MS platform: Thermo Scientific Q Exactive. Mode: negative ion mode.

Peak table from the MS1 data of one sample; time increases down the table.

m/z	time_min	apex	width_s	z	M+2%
475.769	2.75	2.0e5	2	-	-
172.991	2.76	6.5e5	7	-	-
392.266	2.76	5.5e5	5	-	-
659.546	2.76	5.4e5	5	-	-
376.270	2.76	4.7e5	7	-	-
667.531	2.76	4.5e5	3	1	-
76.970	2.76	4.3e5	31	-	-
556.331	2.76	4.3e5	3	1	-
509.122	2.76	3.0e5	6	-	-
215.014	2.76	2.7e5	20	-	-
241.063	2.76	2.3e5	4	-	-
232.995	2.76	1.9e5	5	-	-
401.200	2.76	1.8e5	6	-	-
225.092	2.76	1.7e5	5	-	-
218.985	2.76	1.6e5	2	-	-
417.603	2.76	1.0e6	6	-	-
265.074	2.76	8.5e5	20	-	-
372.275	2.76	7.1e5	6	-	-
530.278	2.76	5.8e5	5	-	-
483.167	2.76	4.6e5	6	-	-
250.001	2.76	4.5e5	12	-	-
614.544	2.76	4.3e5	9	-	-
250.019	2.76	4.0e5	9	-	-
652.294	2.76	3.8e5	4	1	-
429.195	2.76	3.7e5	5	-	-
111.975	2.76	3.4e5	8	-	-
283.987	2.76	3.3e5	3	-	-
463.306	2.76	3.2e5	5	-	-
542.242	2.76	3.2e5	6	-	-
494.257	2.76	2.9e5	2	-	-
376.251	2.76	2.7e5	5	-	-
599.245	2.76	2.7e5	3	-	-
616.224	2.76	2.7e5	2	-	-
561.309	2.76	2.6e5	4	-	-
100.737	2.76	2.6e5	4	-	-
188.075	2.76	2.5e5	4	-	-
475.180	2.76	2.3e5	3	-	-
230.013	2.76	2.2e5	4	-	-
406.210	2.76	2.0e5	5	-	-
441.230	2.76	2.0e5	5	-	-
